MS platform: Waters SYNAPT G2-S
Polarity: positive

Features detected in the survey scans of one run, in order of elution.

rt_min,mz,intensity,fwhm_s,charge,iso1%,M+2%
14.02,171.421,3.5e2,31,-,-,-
14.02,267.371,2.8e2,24,-,-,-
14.02,341.819,2.4e2,28,-,-,-
14.02,278.344,1.9e2,28,-,-,-
14.02,156.993,1.7e2,44,-,-,-
14.02,301.888,1.7e2,44,-,-,-
14.02,118.939,1.6e2,28,-,-,-
14.10,411.757,8.3e2,51,-,-,-
14.10,276.886,7.1e2,43,-,-,-
14.10,128.972,5.2e2,39,-,-,-
14.10,172.862,5.1e2,39,-,-,-
14.10,408.854,4.0e2,39,-,-,-
14.10,185.928,3.8e2,67,-,-,-
14.10,310.937,3.8e2,67,-,-,-
14.10,313.882,3.0e2,32,-,-,-
14.10,260.891,2.9e2,52,-,-,-
14.10,229.883,2.5e2,24,-,-,-
14.10,402.812,1.8e2,36,-,-,-
14.15,325.868,4.1e2,44,-,-,-
14.15,389.814,3.5e2,67,-,-,-
14.15,179.938,3.4e2,52,-,-,-
14.15,280.867,2.0e2,55,-,-,-
14.15,130.943,1.5e2,28,-,-,-
14.23,288.917,4.8e2,24,-,-,-
14.23,369.826,3.1e2,23,-,-,-
14.23,271.906,3.1e2,36,-,-,-
14.23,308.867,2.5e2,31,-,-,-
14.23,172.923,2.4e2,31,-,-,-
14.23,453.786,2.4e2,44,-,-,-
14.23,355.804,1.4e2,28,-,-,-
14.29,194.928,5.3e2,78,-,-,-
14.29,192.913,2.6e2,15,-,-,-
14.29,260.862,2.2e2,28,-,-,-
14.29,309.843,2.1e2,20,-,-,-
14.29,130.978,2.1e2,39,-,-,-
14.29,327.909,1.9e2,32,-,-,-
14.29,286.884,1.3e2,20,-,-,-
14.34,255.879,5.8e2,52,-,-,-
14.34,251.901,5.3e2,24,-,-,-
14.34,284.903,2.1e2,24,-,-,-
14.34,309.181,1.9e2,31,-,-,-
14.34,194.944,1.8e2,24,-,-,-
14.34,334.861,1.3e2,31,-,-,-
14.42,210.938,3.8e2,52,-,-,-
14.42,183.923,2.5e2,16,-,-,-
14.48,347.850,2.4e2,24,-,-,-
14.48,309.851,2.0e2,16,-,-,-
14.48,160.098,1.5e2,28,-,-,-
14.56,257.876,1.8e2,28,-,-,-
14.56,212.934,1.4e2,39,-,-,-
14.61,313.880,3.7e2,28,-,-,-
14.61,252.895,2.3e2,63,-,-,-
14.61,250.837,1.1e2,24,-,-,-
14.69,389.818,4.1e2,32,-,-,-
